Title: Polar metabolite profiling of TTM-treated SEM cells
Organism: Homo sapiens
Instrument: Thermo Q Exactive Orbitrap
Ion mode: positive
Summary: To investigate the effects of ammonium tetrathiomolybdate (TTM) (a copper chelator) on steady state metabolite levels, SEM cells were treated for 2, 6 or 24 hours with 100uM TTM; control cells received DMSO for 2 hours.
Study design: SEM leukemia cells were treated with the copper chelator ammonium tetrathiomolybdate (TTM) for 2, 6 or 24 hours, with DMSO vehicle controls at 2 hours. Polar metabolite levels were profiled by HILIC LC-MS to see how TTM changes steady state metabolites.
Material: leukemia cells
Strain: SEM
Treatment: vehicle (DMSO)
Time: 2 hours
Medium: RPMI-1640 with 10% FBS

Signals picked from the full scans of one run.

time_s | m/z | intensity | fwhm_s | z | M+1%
652 | 197.045 | 1.5e5 | 12 | - | -
652 | 195.029 | 1.4e5 | 12 | - | -
652 | 454.157 | 1.4e5 | 10 | - | -
652 | 359.060 | 1.4e5 | 16 | - | -
652 | 442.099 | 1.4e5 | 9 | - | -
652 | 140.035 | 1.3e5 | 76 | - | -
652 | 229.083 | 1.3e5 | 7 | - | -
652 | 257.077 | 1.3e5 | 12 | - | -
653 | 274.056 | 8.5e5 | 19 | - | -
653 | 348.071 | 8.4e5 | 32 | - | -
653 | 260.077 | 5.3e5 | 89 | - | -
653 | 398.073 | 5.1e5 | 15 | - | -
653 | 330.083 | 5.0e5 | 44 | - | -
653 | 360.093 | 4.3e5 | 93 | - | -
653 | 279.072 | 4.3e5 | 16 | - | -
653 | 250.056 | 4.2e5 | 15 | - | -
653 | 357.094 | 4.2e5 | 15 | - | -
653 | 291.083 | 4.0e5 | 29 | - | -
653 | 384.115 | 3.4e5 | 80 | - | -
653 | 589.046 | 3.4e5 | 14 | - | -
653 | 381.114 | 2.8e5 | 20 | - | -
653 | 300.093 | 2.8e5 | 15 | - | -
653 | 460.110 | 2.2e5 | 54 | - | -
653 | 235.093 | 2.1e5 | 22 | - | -
653 | 238.056 | 2.1e5 | 13 | - | -
653 | 387.104 | 1.9e5 | 44 | - | -
653 | 220.046 | 1.7e5 | 22 | - | -
653 | 298.056 | 1.7e5 | 78 | - | -
653 | 313.144 | 1.6e5 | 502 | - | -
653 | 426.993 | 1.6e5 | 10 | - | -
653 | 428.083 | 1.5e5 | 70 | - | -
653 | 171.029 | 1.5e5 | 12 | - | -
653 | 508.131 | 1.4e5 | 67 | - | -
653 | 353.119 | 1.4e5 | 31 | - | -
653 | 482.152 | 1.3e5 | 12 | - | -
653 | 261.062 | 1.2e5 | 13 | - | -
653 | 168.030 | 1.0e5 | 10 | - | -
654 | 461.142 | 4.4e5 | 20 | - | -
654 | 304.067 | 3.6e5 | 58 | - | -
654 | 167.034 | 3.2e5 | 17 | - | -
654 | 204.051 | 2.9e5 | 17 | - | -
654 | 402.104 | 2.6e5 | 70 | - | -
654 | 468.136 | 2.3e5 | 89 | - | -
654 | 392.083 | 2.1e5 | 60 | - | -
654 | 259.045 | 2.1e5 | 28 | - | -
654 | 345.093 | 2.0e5 | 77 | - | -
654 | 400.088 | 1.9e5 | 110 | - | -
654 | 377.120 | 1.4e5 | 96 | - | -
656 | 356.119 | 3.3e5 | 61 | - | -
656 | 226.056 | 2.8e5 | 22 | - | -
656 | 337.125 | 2.3e5 | 32 | - | -
656 | 347.109 | 1.9e5 | 124 | - | -
656 | 134.118 | 1.9e5 | 31 | - | -
656 | 462.125 | 1.5e5 | 86 | - | -
657 | 319.064 | 8.0e5 | 19 | - | -
657 | 378.104 | 5.6e5 | 54 | - | -
657 | 291.131 | 5.3e5 | 14 | - | -
657 | 406.099 | 4.3e5 | 67 | - | -
657 | 369.123 | 2.9e5 | 32 | - | -
657 | 256.046 | 2.3e5 | 55 | - | -
657 | 363.104 | 1.9e5 | 92 | - | -
657 | 446.094 | 1.8e5 | 100 | - | -
657 | 513.098 | 1.7e5 | 17 | - | -
657 | 352.067 | 1.7e5 | 10 | - | -
657 | 296.132 | 1.5e5 | 156 | - | -
657 | 447.020 | 1.5e5 | 7 | - | -
657 | 472.131 | 1.4e5 | 17 | - | -
657 | 282.062 | 1.4e5 | 13 | - | -
657 | 338.072 | 1.3e5 | 7 | - | -
657 | 185.056 | 1.2e5 | 10 | - | -
657 | 325.136 | 1.2e5 | 16 | - | -
657 | 349.125 | 1.1e5 | 12 | - | -
657 | 152.035 | 1.0e5 | 14 | - | -
658 | 366.104 | 7.6e5 | 50 | - | -
658 | 252.072 | 7.3e5 | 24 | - | -
658 | 177.051 | 6.6e5 | 13 | - | -
658 | 337.173 | 4.8e5 | 25 | - | -
658 | 171.041 | 4.8e5 | 17 | - | -
658 | 231.012 | 4.4e5 | 19 | - | -
658 | 388.088 | 3.9e5 | 48 | - | -
658 | 442.065 | 2.9e5 | 16 | - | -
658 | 358.078 | 2.8e5 | 81 | - | -
658 | 454.121 | 2.5e5 | 92 | - | -
658 | 432.115 | 2.3e5 | 70 | - | -
658 | 344.110 | 2.1e5 | 22 | - | -
658 | 706.084 | 1.8e5 | 25 | - | -
658 | 369.102 | 1.6e5 | 7 | - | -
658 | 349.088 | 1.3e5 | 21 | - | -
658 | 98.097 | 1.0e5 | 9 | - | -
659 | 306.083 | 8.3e5 | 65 | - | -
659 | 289.055 | 5.3e5 | 30 | - | -
659 | 396.115 | 5.2e5 | 71 | - | -
659 | 334.078 | 5.2e5 | 71 | - | -
659 | 299.038 | 3.6e5 | 15 | - | -
659 | 292.067 | 3.5e5 | 59 | - | -
659 | 328.088 | 3.0e5 | 26 | - | -
659 | 321.093 | 2.4e5 | 56 | - | -
659 | 328.067 | 2.3e5 | 82 | - | -
659 | 374.072 | 2.2e5 | 67 | - | -
659 | 301.067 | 2.0e5 | 20 | - | -
659 | 260.197 | 1.8e5 | 23 | - | -
659 | 430.099 | 1.8e5 | 106 | - | -
659 | 470.152 | 1.7e5 | 41 | - | -
659 | 414.104 | 1.5e5 | 68 | - | -
659 | 484.131 | 1.5e5 | 66 | - | -
659 | 416.120 | 1.3e5 | 41 | - | -
660 | 617.950 | 4.5e5 | 15 | - | -
660 | 221.077 | 3.0e5 | 51 | - | -
661 | 303.048 | 2.5e5 | 21 | - | -
661 | 295.212 | 1.2e5 | 412 | - | -
663 | 618.075 | 3.2e5 | 21 | - | -
663 | 414.126 | 2.6e5 | 66 | - | -
663 | 336.130 | 1.7e5 | 22 | - | -
663 | 372.114 | 1.3e5 | 19 | - | -
664 | 359.071 | 2.7e5 | 17 | - | -
664 | 744.085 | 2.0e5 | 20 | - | -
664 | 364.067 | 1.6e5 | 14 | - | -
664 | 722.512 | 1.1e5 | 6 | - | -
664 | 476.105 | 1.1e5 | 70 | - | -
665 | 252.993 | 3.5e5 | 41 | - | -
665 | 447.126 | 2.6e5 | 27 | - | -
665 | 466.121 | 2.2e5 | 105 | - | -
665 | 382.147 | 1.6e5 | 13 | - | -
665 | 307.114 | 1.3e5 | 30 | - | -
666 | 286.056 | 3.9e5 | 43 | - | -
666 | 255.062 | 3.8e5 | 17 | - | -
666 | 277.067 | 3.3e5 | 21 | - | -
666 | 188.056 | 2.8e5 | 17 | - | -
666 | 618.200 | 2.3e5 | 12 | - | -
666 | 490.121 | 1.6e5 | 46 | - | -
666 | 210.197 | 1.4e5 | 302 | - | -
666 | 173.056 | 1.4e5 | 42 | - | -
666 | 210.101 | 1.2e5 | 29 | - | -
666 | 303.119 | 1.1e5 | 10 | - | -
666 | 470.095 | 1.0e5 | 23 | - | -
666 | 103.131 | 1.0e5 | 199 | - | -
666 | 526.143 | 9.5e4 | 23 | - | -
667 | 249.072 | 3.6e5 | 15 | - | -
667 | 319.114 | 1.8e5 | 21 | - | -
667 | 124.040 | 1.6e5 | 119 | - | -
667 | 389.072 | 1.4e5 | 44 | - | -
667 | 205.082 | 1.4e5 | 15 | - | -
667 | 144.139 | 1.3e5 | 326 | - | -
668 | 352.088 | 5.4e5 | 74 | - | -
668 | 333.044 | 3.5e5 | 20 | - | -
668 | 375.115 | 2.6e5 | 12 | - | -
668 | 283.057 | 2.4e5 | 14 | - | -
668 | 247.057 | 2.0e5 | 20 | - | -
668 | 419.082 | 1.9e5 | 39 | - | -
668 | 271.045 | 1.8e5 | 27 | - | -
668 | 170.082 | 1.7e5 | 29 | - | -
668 | 428.142 | 1.5e5 | 24 | - | -
668 | 458.094 | 1.4e5 | 52 | - | -
668 | 510.147 | 1.3e5 | 15 | - | -
668 | 382.079 | 1.3e5 | 31 | - | -
668 | 359.060 | 1.1e5 | 28 | - | -
668 | 114.055 | 1.1e5 | 8 | - | -
668 | 412.088 | 1.0e5 | 59 | - | -
668 | 407.083 | 1.0e5 | 14 | - | -
668 | 166.098 | 1.0e5 | 7 | - | -
670 | 379.088 | 2.1e5 | 26 | - | -
670 | 361.117 | 2.0e5 | 10 | - | -
670 | 447.077 | 1.7e5 | 26 | - | -
670 | 387.054 | 1.6e5 | 12 | - | -
671 | 325.077 | 2.1e5 | 15 | - | -
672 | 331.078 | 1.5e5 | 28 | - | -
673 | 350.157 | 8.0e5 | 12 | - | -
673 | 381.044 | 4.3e5 | 12 | - | -
673 | 363.152 | 3.5e5 | 13 | - | -
673 | 332.062 | 2.2e5 | 52 | - | -
673 | 363.123 | 2.0e5 | 14 | - | -
673 | 409.098 | 1.9e5 | 43 | - | -
673 | 347.060 | 1.4e5 | 54 | - | -
673 | 442.099 | 1.2e5 | 40 | - | -
674 | 277.104 | 7.4e5 | 14 | - | -
674 | 327.081 | 4.8e5 | 13 | - | -
674 | 243.050 | 3.6e5 | 16 | - | -
674 | 404.026 | 3.2e5 | 15 | - | -
674 | 342.104 | 2.9e5 | 48 | - | -
674 | 442.121 | 2.4e5 | 43 | - | -
674 | 329.049 | 2.4e5 | 29 | - | -
674 | 401.071 | 1.4e5 | 36 | - | -
674 | 261.061 | 1.4e5 | 16 | - | -
674 | 415.099 | 1.0e5 | 8 | - | -
674 | 390.066 | 9.9e4 | 20 | - | -
675 | 203.067 | 3.2e5 | 6 | - | -
675 | 418.099 | 2.9e5 | 81 | - | -
675 | 370.078 | 2.8e5 | 32 | - | -
675 | 436.110 | 2.6e5 | 77 | - | -
675 | 149.064 | 2.1e5 | 9 | - | -
675 | 267.062 | 2.1e5 | 26 | - | -
675 | 243.144 | 1.8e5 | 17 | - | -
675 | 185.056 | 1.8e5 | 7 | - | -
675 | 245.114 | 1.7e5 | 47 | - | -
675 | 472.132 | 1.3e5 | 37 | - | -
675 | 407.130 | 1.1e5 | 40 | - | -
675 | 619.949 | 1.0e5 | 12 | - | -
675 | 152.071 | 9.8e4 | 12 | - | -
675 | 282.062 | 9.3e4 | 12 | - | -
677 | 344.062 | 2.3e5 | 40 | - | -
677 | 462.363 | 1.3e5 | 116 | - | -
677 | 301.056 | 1.0e5 | 26 | - | -
677 | 244.082 | 9.8e4 | 9 | - | -
680 | 365.111 | 6.5e5 | 9 | - | -
680 | 346.078 | 3.4e5 | 94 | - | -
680 | 213.051 | 1.9e5 | 13 | - | -
680 | 356.062 | 1.6e5 | 47 | - | -
680 | 217.046 | 1.5e5 | 9 | - | -
680 | 156.030 | 1.5e5 | 82 | - | -
680 | 377.979 | 1.2e5 | 6 | - | -
680 | 482.116 | 1.2e5 | 70 | - | -
680 | 367.135 | 1.1e5 | 13 | - | -
681 | 237.120 | 9.2e5 | 19 | - | -
681 | 288.072 | 8.6e5 | 26 | 1 | 12
681 | 411.125 | 6.9e5 | 16 | - | -
681 | 242.642 | 6.8e5 | 21 | - | -
681 | 364.088 | 4.1e5 | 73 | - | -
681 | 361.089 | 2.0e5 | 23 | - | -
681 | 393.115 | 1.6e5 | 68 | - | -
681 | 181.098 | 1.6e5 | 56 | - | -
681 | 358.098 | 1.3e5 | 34 | - | -
681 | 241.046 | 1.3e5 | 6 | - | -
681 | 484.278 | 1.2e5 | 15 | - | -
681 | 317.110 | 1.1e5 | 9 | - | -
681 | 262.057 | 1.1e5 | 20 | - | -
681 | 506.116 | 1.0e5 | 23 | - | -
681 | 382.147 | 9.2e4 | 9 | - | -
682 | 181.009 | 3.3e5 | 38 | - | -
682 | 337.088 | 3.2e5 | 42 | - | -
682 | 289.067 | 2.6e5 | 20 | - | -
682 | 370.098 | 2.4e5 | 59 | - | -
682 | 404.141 | 1.2e5 | 19 | - | -
682 | 259.057 | 1.2e5 | 20 | - | -
682 | 331.114 | 1.0e5 | 9 | - | -
684 | 412.146 | 9.7e4 | 23 | - | -
685 | 363.052 | 1.4e5 | 14 | - | -
686 | 488.105 | 1.0e5 | 80 | - | -
686 | 330.030 | 9.4e4 | 9 | - | -
687 | 710.080 | 3.0e5 | 39 | - | -
687 | 243.135 | 1.8e5 | 55 | - | -
687 | 302.051 | 1.5e5 | 58 | - | -
687 | 448.365 | 9.7e4 | 13 | - | -
688 | 621.446 | 2.2e5 | 15 | - | -
688 | 146.166 | 1.1e5 | 6 | - | -
689 | 349.089 | 1.1e5 | 17 | - | -
691 | 319.078 | 2.0e5 | 21 | - | -
691 | 164.129 | 1.8e5 | 40 | - | -
691 | 211.020 | 1.4e5 | 28 | - | -
691 | 295.086 | 1.2e5 | 11 | - | -
691 | 128.144 | 1.1e5 | 257 | - | -
691 | 157.134 | 1.0e5 | 373 | - | -
691 | 400.110 | 1.0e5 | 53 | - | -
691 | 722.512 | 1.0e5 | 62 | - | -
691 | 538.142 | 9.1e4 | 40 | - | -
692 | 310.078 | 9.8e5 | 15 | 1 | 10
692 | 280.067 | 4.3e5 | 42 | - | -
692 | 340.088 | 4.2e5 | 23 | - | -
692 | 243.062 | 3.1e5 | 15 | - | -
692 | 386.073 | 1.9e5 | 75 | - | -
692 | 404.083 | 1.8e5 | 75 | - | -
692 | 712.078 | 1.6e5 | 9 | - | -
692 | 354.084 | 1.6e5 | 59 | - | -
692 | 410.094 | 1.4e5 | 128 | - | -
692 | 327.152 | 1.1e5 | 20 | - | -
692 | 279.084 | 1.0e5 | 13 | - | -
692 | 417.066 | 9.9e4 | 12 | - | -
692 | 421.109 | 9.6e4 | 22 | - | -
692 | 424.146 | 9.4e4 | 40 | - | -
693 | 313.067 | 5.7e5 | 12 | - | -
693 | 382.099 | 3.4e5 | 90 | - | -
693 | 710.223 | 2.8e5 | 27 | - | -
693 | 434.094 | 2.1e5 | 43 | - | -
693 | 380.083 | 1.9e5 | 18 | - | -
693 | 303.033 | 1.8e5 | 12 | - | -
693 | 452.105 | 1.8e5 | 52 | - | -
693 | 187.036 | 1.7e5 | 9 | - | -
693 | 364.100 | 1.6e5 | 13 | - | -
693 | 274.068 | 1.6e5 | 14 | - | -
693 | 827.925 | 1.2e5 | 14 | 3 | 106
693 | 269.100 | 1.1e5 | 207 | - | -
693 | 474.088 | 1.1e5 | 11 | - | -
693 | 470.116 | 9.6e4 | 52 | - | -
693 | 325.054 | 9.2e4 | 14 | - | -
694 | 709.937 | 3.1e5 | 42 | - | -
694 | 255.009 | 1.3e5 | 20 | - | -
694 | 193.009 | 1.2e5 | 9 | - | -
694 | 348.057 | 1.1e5 | 27 | - | -
694 | 112.095 | 9.8e4 | 121 | - | -
694 | 405.114 | 9.7e4 | 22 | - | -
694 | 282.062 | 9.3e4 | 15 | - | -
695 | 709.793 | 3.0e5 | 15 | - | -
695 | 174.998 | 2.2e5 | 25 | - | -
695 | 298.077 | 1.7e5 | 26 | - | -
695 | 98.097 | 1.1e5 | 120 | - | -
695 | 174.040 | 9.9e4 | 18 | - | -
696 | 252.072 | 8.2e5 | 18 | - | -
696 | 422.094 | 1.7e5 | 123 | - | -
696 | 338.073 | 1.6e5 | 95 | - | -
696 | 490.121 | 1.3e5 | 30 | - | -
696 | 709.651 | 1.3e5 | 22 | - | -
696 | 405.067 | 1.1e5 | 37 | - | -
696 | 247.045 | 1.1e5 | 10 | - | -
696 | 225.072 | 1.0e5 | 15 | - | -
696 | 244.082 | 1.0e5 | 6 | - | -
696 | 398.094 | 9.8e4 | 60 | - | -
696 | 206.103 | 9.7e4 | 5 | - | -
696 | 115.087 | 9.6e4 | 21 | - | -
696 | 403.099 | 9.1e4 | 12 | - | -
698 | 318.046 | 5.4e5 | 46 | - | -
698 | 245.027 | 3.6e5 | 18 | - | -
698 | 123.041 | 3.0e5 | 15 | - | -
698 | 613.161 | 2.3e5 | 15 | - | -
698 | 158.045 | 2.1e5 | 105 | - | -
698 | 362.072 | 2.0e5 | 78 | - | -
698 | 156.991 | 1.6e5 | 14 | - | -
698 | 160.181 | 1.6e5 | 29 | - | -
698 | 712.222 | 1.5e5 | 29 | - | -
698 | 228.976 | 1.5e5 | 11 | - | -
698 | 300.035 | 1.3e5 | 34 | - | -
698 | 181.061 | 1.1e5 | 67 | - | -
699 | 240.072 | 3.9e5 | 14 | - | -
699 | 211.003 | 2.1e5 | 18 | - | -
699 | 223.045 | 1.8e5 | 13 | - | -
699 | 710.367 | 1.6e5 | 33 | - | -
699 | 190.035 | 1.4e5 | 27 | - | -
699 | 387.055 | 1.1e5 | 36 | - | -
699 | 360.056 | 1.0e5 | 73 | - | -
700 | 307.078 | 5.4e5 | 15 | - | -
700 | 203.151 | 2.9e5 | 23 | - | -
700 | 375.056 | 2.3e5 | 28 | - | -
700 | 619.168 | 2.2e5 | 19 | - | -
700 | 195.026 | 1.9e5 | 13 | - | -
701 | 164.067 | 2.0e5 | 15 | - | -
701 | 454.098 | 1.9e5 | 15 | - | -
701 | 345.045 | 1.1e5 | 41 | - | -
702 | 251.116 | 1.9e5 | 16 | - | -
702 | 314.051 | 1.7e5 | 27 | - | -
702 | 187.024 | 1.0e5 | 12 | - | -
702 | 154.050 | 9.4e4 | 56 | - | -
702 | 617.950 | 9.3e4 | 12 | - | -
703 | 504.009 | 1.0e5 | 16 | - | -
703 | 122.082 | 9.6e4 | 18 | - | -
705 | 350.072 | 3.1e5 | 58 | - | -
705 | 268.067 | 1.5e5 | 32 | - | -
705 | 282.119 | 1.1e5 | 33 | - | -
706 | 216.051 | 7.7e5 | 18 | - | -
706 | 211.108 | 6.6e5 | 49 | - | -
706 | 561.971 | 1.8e5 | 19 | - | -
706 | 253.104 | 1.6e5 | 35 | - | -
706 | 566.926 | 1.1e5 | 18 | - | -
706 | 544.944 | 1.0e5 | 16 | - | -
707 | 506.960 | 8.1e5 | 20 | 1 | 12
707 | 207.109 | 5.9e5 | 37 | - | -
707 | 528.942 | 1.9e5 | 18 | - | -
707 | 530.036 | 1.6e5 | 15 | - | -
707 | 115.039 | 1.3e5 | 50 | - | -
707 | 391.088 | 1.1e5 | 34 | - | -
707 | 522.934 | 1.0e5 | 18 | - | -
707 | 712.079 | 9.6e4 | 13 | - | -
708 | 238.093 | 7.5e5 | 16 | - | -
708 | 126.055 | 6.8e5 | 74 | - | -
708 | 144.066 | 5.8e5 | 94 | - | -
708 | 181.090 | 4.5e5 | 72 | - | -
708 | 394.099 | 4.0e5 | 88 | - | -
708 | 193.035 | 4.0e5 | 14 | - | -
708 | 290.051 | 3.5e5 | 29 | - | -
708 | 375.104 | 3.1e5 | 15 | - | -
708 | 175.024 | 2.7e5 | 13 | - | -
708 | 621.321 | 2.3e5 | 21 | - | -
708 | 343.067 | 1.6e5 | 39 | - | -
708 | 828.093 | 1.5e5 | 39 | - | -
708 | 440.105 | 1.2e5 | 90 | - | -
708 | 245.077 | 1.2e5 | 15 | - | -
708 | 712.366 | 1.2e5 | 30 | - | -
708 | 409.099 | 9.7e4 | 6 | - | -
709 | 257.092 | 2.8e5 | 14 | - | -
709 | 229.032 | 1.1e5 | 7 | - | -
710 | 147.029 | 1.1e5 | 15 | - | -
712 | 230.991 | 1.7e5 | 13 | - | -
713 | 444.033 | 5.7e5 | 23 | - | -
713 | 163.080 | 3.9e5 | 70 | - | -
713 | 261.072 | 1.6e5 | 16 | - | -
713 | 289.115 | 1.5e5 | 12 | - | -
714 | 322.078 | 8.6e5 | 18 | - | -
714 | 213.088 | 6.3e5 | 43 | - | -
715 | 324.093 | 7.4e5 | 23 | 1 | 10
717 | 215.081 | 7.2e5 | 12 | - | -
717 | 271.057 | 3.9e5 | 37 | - | -
717 | 320.062 | 2.0e5 | 65 | - | -
717 | 265.075 | 1.3e5 | 15 | - | -
717 | 142.939 | 9.6e4 | 12 | - | -
717 | 621.321 | 9.6e4 | 26 | - | -
717 | 323.081 | 9.4e4 | 12 | - | -
717 | 308.062 | 9.4e4 | 73 | - | -
717 | 137.071 | 9.2e4 | 128 | - | -
719 | 95.061 | 2.8e5 | 77 | - | -
719 | 356.083 | 2.1e5 | 39 | - | -
719 | 272.039 | 1.1e5 | 20 | - | -
720 | 139.018 | 2.8e5 | 41 | - | -
720 | 285.040 | 1.5e5 | 12 | - | -
